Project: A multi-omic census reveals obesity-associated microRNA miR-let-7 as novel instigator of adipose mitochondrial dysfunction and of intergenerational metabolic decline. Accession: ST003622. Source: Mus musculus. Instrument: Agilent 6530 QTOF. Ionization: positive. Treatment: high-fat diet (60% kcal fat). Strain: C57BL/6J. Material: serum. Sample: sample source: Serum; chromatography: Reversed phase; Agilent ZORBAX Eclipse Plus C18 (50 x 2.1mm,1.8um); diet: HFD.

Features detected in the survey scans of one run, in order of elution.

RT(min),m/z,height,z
2.42,133.101,7.4e2,-
2.43,140.964,9.8e2,-
2.43,959.962,7.7e2,-
2.43,152.024,1.3e3,-
2.43,263.080,7.0e2,-
2.44,189.104,3.9e3,1
2.44,218.140,1.5e3,-
2.44,194.118,1.0e3,-
2.44,130.966,9.9e2,-
2.44,81.940,8.4e2,-
2.44,257.967,7.5e2,-
2.44,146.070,7.2e2,-
2.45,90.977,9.8e2,-
2.45,140.961,7.0e2,-
2.45,149.984,8.3e2,-
2.46,142.056,6.9e2,-
2.46,98.079,7.3e2,-
2.47,259.127,2.2e3,-
2.47,224.127,1.2e3,-
2.48,110.015,1.5e3,-
2.48,90.507,9.8e2,-
2.48,59.061,9.4e2,-
2.48,257.969,7.4e2,-
2.48,64.081,1.1e3,-
2.48,186.076,9.4e2,-
2.48,146.073,8.9e2,-
2.48,230.097,8.5e2,-
2.49,241.154,1.3e3,-
2.50,315.999,2.9e3,-
2.50,131.071,1.0e3,-
2.50,156.045,1.8e3,-
2.50,142.963,1.1e3,-
2.50,174.957,9.1e2,-
2.51,122.964,1.5e3,-
2.51,151.036,1.2e3,-
2.51,195.994,1.2e3,-
2.51,159.968,9.1e2,-
2.51,140.961,7.3e2,-
2.52,419.315,9.1e2,-
2.52,469.108,6.9e2,-
2.53,138.964,7.9e2,-
2.53,144.065,3.7e3,-
2.54,258.095,3.4e3,-
2.54,209.039,2.3e3,-
2.54,119.071,3.5e3,-
2.54,147.068,2.6e3,-
2.54,87.045,1.4e3,-
2.54,95.026,1.0e3,-
2.55,103.039,2.8e3,-
2.55,249.029,1.4e3,-
2.55,120.073,8.9e2,-
2.55,196.154,8.0e2,-
2.55,45.034,1.3e3,-
2.56,235.048,2.4e3,-
2.56,133.088,2.0e3,-
2.56,149.988,7.7e2,-
2.56,104.106,8.9e2,-
2.57,83.061,2.8e3,-
2.57,290.158,8.6e2,-
2.58,154.969,1.2e3,-
2.58,159.000,1.3e3,-
2.59,223.989,1.3e3,-
2.59,186.074,7.8e2,-
2.59,169.047,3.0e3,-
2.59,242.011,7.4e2,-
2.60,156.045,1.6e3,-
2.60,101.068,1.1e3,-
2.61,230.100,1.2e3,-
2.62,105.042,7.1e2,-
2.62,156.043,1.8e3,-
2.62,159.005,1.1e3,-
2.63,140.068,4.2e3,-
2.63,101.078,1.3e3,-
2.63,183.986,1.2e3,-
2.63,194.118,1.0e3,-
2.63,64.082,9.0e2,-
2.63,89.008,7.9e2,-
2.64,81.521,3.9e3,-
2.64,88.509,7.0e2,-
2.64,136.049,2.2e3,-
2.64,64.079,8.6e2,-
2.65,151.037,1.0e3,-
2.65,203.054,1.6e3,-
2.65,146.072,9.3e2,-
2.65,127.038,7.9e2,-
2.66,203.051,1.5e3,-
2.66,139.967,1.0e3,-
2.66,128.069,8.2e2,-
2.67,154.971,1.4e3,-
2.67,84.960,1.2e3,-
2.67,144.059,9.4e2,-
2.67,152.027,8.4e2,-
2.67,152.023,1.0e3,-
2.67,140.964,1.0e3,-
2.68,142.962,1.2e3,-
2.68,223.992,1.1e3,-
2.68,181.989,9.0e2,-
2.69,257.970,8.5e2,-
2.69,159.001,9.2e2,-
2.70,197.994,9.0e2,-
2.70,159.967,8.1e2,-
2.70,102.090,1.2e3,-
2.70,239.022,8.7e2,-
2.71,61.065,2.7e3,-
2.71,416.121,1.8e3,-
2.71,180.990,8.4e2,-
2.71,417.118,3.2e3,1
2.71,290.161,2.1e3,-
2.71,194.117,7.6e2,-
2.72,327.190,1.1e3,-
2.72,159.066,7.1e2,-
2.73,221.095,7.6e2,-
2.74,88.510,7.3e2,-
2.75,130.008,3.2e3,-
2.75,197.998,8.7e2,-
2.75,98.984,2.0e3,-
2.76,142.058,9.2e2,-
2.77,144.060,1.0e3,-
2.77,130.965,7.1e2,-
2.78,117.054,7.8e2,-
2.78,154.968,1.6e3,-
2.78,198.001,7.4e2,-
2.79,139.968,9.3e2,-
2.80,146.075,1.2e3,-
2.80,186.076,9.0e2,-
2.80,90.008,1.1e3,-
2.81,179.991,3.9e3,-
2.81,203.053,1.6e3,-
2.81,184.985,9.6e2,-
2.81,148.096,7.6e2,-
2.82,123.057,6.9e2,-
2.82,90.507,1.4e3,-
2.82,102.088,7.5e2,-
2.85,98.984,1.5e3,-
2.85,108.962,7.2e2,-
2.86,64.081,9.8e2,-
2.86,181.987,9.7e2,-
2.86,152.026,8.6e2,-
2.87,151.034,1.2e3,-
2.87,224.129,9.0e2,-
2.87,130.965,8.4e2,-
2.87,181.990,8.0e2,-
2.87,159.003,1.4e3,-
2.87,207.985,1.3e3,-
2.87,183.989,1.1e3,-
2.87,89.006,7.6e2,-
2.87,142.056,7.2e2,-
2.88,139.965,1.1e3,-
2.88,140.962,7.9e2,-
2.90,145.048,2.3e3,-
2.90,146.071,9.4e2,-
2.90,223.106,8.5e2,-
2.91,154.971,1.2e3,-
2.91,339.155,3.4e3,1
2.91,115.040,2.4e3,-
2.91,167.013,2.3e3,-
2.91,227.996,1.8e3,-
2.91,87.045,1.2e3,-
2.91,174.956,8.7e2,-
2.91,185.036,7.7e2,-
2.92,101.076,9.2e2,-
2.92,201.073,2.7e3,-
2.92,224.127,1.4e3,-
2.92,140.966,8.7e2,-
2.93,136.049,2.2e3,-
2.93,145.050,1.8e3,-
2.93,161.077,7.7e2,-
2.94,419.315,9.1e2,-
2.94,161.080,1.1e3,-
2.94,128.069,8.4e2,-
2.95,99.043,1.8e3,-
2.95,65.019,7.9e2,-
2.95,117.055,7.6e2,-
2.96,154.966,1.5e3,-
2.96,180.990,1.2e3,-
2.96,61.008,2.9e3,-
2.96,110.014,1.6e3,-
2.97,223.991,1.5e3,-
2.97,257.966,8.6e2,-
2.97,185.039,7.8e2,-
2.98,124.087,1.3e3,-
2.98,194.117,1.2e3,-
2.98,177.106,1.1e3,-
2.98,257.970,8.9e2,-
2.98,159.002,1.2e3,-
2.99,142.960,1.2e3,-
2.99,152.022,9.6e2,-
3.00,101.077,1.3e3,-
3.00,185.041,7.2e2,-
3.02,136.050,2.2e3,-
3.02,195.994,1.7e3,-
3.03,140.962,8.8e2,-
3.03,441.296,7.9e2,-
3.03,307.063,1.8e3,-
3.03,228.044,9.0e2,-
3.04,161.019,8.6e2,-
3.04,139.963,1.4e3,-
3.04,253.026,1.2e3,-
3.04,130.967,1.0e3,-
3.04,348.165,8.3e2,-
3.04,159.970,8.1e2,-
3.04,197.997,7.8e2,-
3.05,139.965,1.3e3,-
3.05,178.123,9.5e2,-
3.05,211.999,9.3e2,-
3.06,151.036,1.2e3,-
3.06,146.073,1.0e3,-
3.06,113.962,7.9e2,-
3.07,127.038,7.9e2,-
3.07,160.075,8.3e2,-
3.08,60.045,3.3e3,-
3.09,127.041,7.5e2,-
3.09,116.070,7.3e2,-
3.11,186.076,1.0e3,-
3.13,90.508,1.3e3,-
3.13,154.969,1.3e3,-
3.13,151.037,1.0e3,-
3.13,147.074,7.3e2,-
3.13,180.992,1.1e3,-
3.13,96.963,8.7e2,-
3.13,138.963,7.3e2,-
3.13,160.073,7.2e2,-
3.14,102.126,7.0e2,-
3.14,124.086,1.4e3,-
3.14,146.072,1.2e3,-
3.14,197.999,7.6e2,-
3.14,88.509,7.2e2,-
3.15,183.986,1.0e3,-
3.15,143.960,6.9e2,-
3.17,146.074,1.4e3,-
3.17,171.991,7.5e2,-
3.18,245.146,8.6e2,-
3.18,140.967,7.9e2,-
3.18,223.991,1.4e3,-
3.19,181.987,8.7e2,-
3.19,176.127,1.7e3,-
3.20,97.969,3.2e3,-
3.20,154.968,1.3e3,-
3.20,234.027,1.1e3,-
3.20,959.963,1.1e3,1
3.20,149.985,8.5e2,-
3.21,152.027,8.5e2,-
3.22,89.008,9.3e2,-
3.23,149.989,6.9e2,-
3.23,128.072,8.4e2,-
3.23,257.969,8.4e2,-
3.23,123.061,7.6e2,-
3.24,419.318,8.5e2,-
3.24,103.039,1.1e3,-
3.25,110.015,1.5e3,-
3.25,151.035,1.4e3,-
3.25,102.124,7.3e2,-
3.25,245.149,7.7e2,-
3.25,123.056,7.4e2,-
3.25,197.997,7.1e2,-
3.26,158.962,3.4e3,-
3.26,195.992,1.2e3,-
3.26,180.989,1.1e3,-
3.27,91.505,8.1e2,-
3.28,154.966,1.4e3,-
3.28,186.074,9.3e2,-
3.28,185.040,9.3e2,-
3.28,655.168,1.6e3,-
3.28,142.961,1.1e3,-
3.28,184.984,9.3e2,-
3.29,257.964,8.8e2,-
3.30,170.082,1.5e3,-
3.30,109.076,1.1e3,-
3.30,152.023,8.9e2,-
3.30,143.996,7.6e2,-
3.31,103.039,1.2e3,-
3.31,69.033,9.5e2,-
3.31,166.048,8.1e2,-
3.32,110.011,1.7e3,-
3.32,203.052,1.1e3,-
3.32,213.083,9.2e2,-
3.32,72.937,8.0e2,-
3.33,181.989,9.9e2,-
3.33,245.150,1.3e3,-
3.33,195.995,1.2e3,-
3.33,142.962,1.2e3,-
3.33,959.970,9.6e2,-
3.33,184.984,9.2e2,-
3.33,193.933,7.0e2,-
3.34,131.930,9.4e2,-
3.34,149.985,7.0e2,-
3.34,156.044,2.1e3,-
3.34,113.963,8.7e2,-
3.35,263.075,1.0e3,-
3.35,132.005,7.0e2,-
3.35,320.097,3.6e3,1
3.35,127.039,1.0e3,-
3.36,336.071,1.9e3,-
3.36,298.115,1.5e3,-
3.36,159.004,1.3e3,-
3.36,65.020,7.7e2,-
3.36,371.192,1.1e3,-
3.36,257.970,8.1e2,-
3.36,82.023,7.8e2,-
3.37,192.065,1.2e3,-
3.37,88.509,1.0e3,-
3.38,140.068,4.2e3,-
3.38,207.985,1.2e3,-
3.38,180.992,9.0e2,-
3.38,110.015,1.6e3,-
3.38,116.976,1.4e3,-
3.38,61.041,1.1e3,-
3.38,159.968,1.1e3,-
3.38,156.100,8.9e2,-
3.38,419.313,8.4e2,-
3.39,124.087,1.1e3,-
3.39,142.057,7.4e2,-
3.39,236.937,7.1e2,-
3.39,151.036,1.2e3,-
3.39,183.989,1.0e3,-
3.39,156.970,7.2e2,-
3.41,367.150,2.9e3,1
3.41,173.078,1.1e3,-
3.41,172.958,1.5e3,-
3.41,224.128,1.4e3,-
3.42,61.038,9.8e2,-
3.42,152.026,7.4e2,-
3.42,146.076,1.4e3,-
3.42,180.992,8.5e2,-
3.44,194.118,2.2e3,-
3.45,136.050,2.2e3,-
3.45,180.990,1.0e3,-
3.45,202.018,8.5e2,-
3.46,505.226,2.5e3,1
3.46,154.970,1.2e3,-
3.46,130.044,1.0e3,-
3.46,203.054,9.0e2,-
3.46,197.998,7.8e2,-
3.46,139.968,7.7e2,-
3.46,392.169,1.3e3,-
3.46,102.129,7.0e2,-
3.49,378.132,2.7e3,1
3.49,119.073,1.1e3,-
3.49,266.148,1.1e3,-
3.49,401.129,7.9e2,-
3.49,188.069,4.0e3,1
3.49,266.011,3.4e3,1
3.49,550.162,2.7e3,1
3.49,385.085,2.3e3,-
3.49,534.190,1.8e3,-
3.49,594.124,1.3e3,1
3.49,369.116,1.2e3,-
3.49,398.221,1.1e3,-
3.49,520.202,1.1e3,-
3.49,685.275,7.6e2,-
3.49,255.981,7.1e2,-
3.50,210.051,2.4e3,-
3.50,105.068,1.3e3,-
3.50,265.819,1.2e3,-
3.50,79.054,1.2e3,-
3.50,795.435,1.1e3,1
3.50,407.067,1.0e3,-
3.50,549.168,7.7e2,-
3.50,265.153,7.2e2,-
3.50,572.142,1.7e3,1
3.50,250.039,1.5e3,-
3.50,148.078,8.9e2,-
3.51,144.061,7.3e2,-
3.51,263.077,7.3e2,-
3.52,167.011,1.7e3,-
3.53,305.085,1.6e3,-
3.53,224.130,1.2e3,-
3.53,102.127,1.2e3,-
3.53,257.967,7.1e2,-
3.54,250.094,4.2e3,-
3.54,100.156,1.2e3,-
3.54,197.999,1.1e3,-
3.54,186.075,8.2e2,-
3.54,441.293,8.2e2,-
3.55,194.118,2.6e3,-
3.55,124.087,1.0e3,-
3.55,123.058,7.5e2,-
3.55,136.050,2.4e3,-
3.55,173.077,1.2e3,-
3.55,159.002,1.0e3,-
3.56,140.960,7.1e2,-
3.57,168.066,3.5e3,-
3.57,487.738,2.8e3,2
3.57,310.129,1.4e3,-
3.57,241.026,1.3e3,-
3.57,866.326,1.2e3,-
3.57,417.702,3.9e3,2
3.57,425.686,2.9e3,2
3.57,418.692,2.8e3,2
3.57,856.376,1.4e3,1
3.57,555.279,1.4e3,-
3.57,530.140,1.1e3,-
3.57,850.370,9.6e2,1
3.57,419.314,9.0e2,-
3.57,197.036,8.7e2,-
3.57,258.143,8.1e2,-
3.57,139.967,8.0e2,-
3.58,379.053,4.3e3,-
3.58,373.035,3.0e3,-
3.58,243.098,2.9e3,1
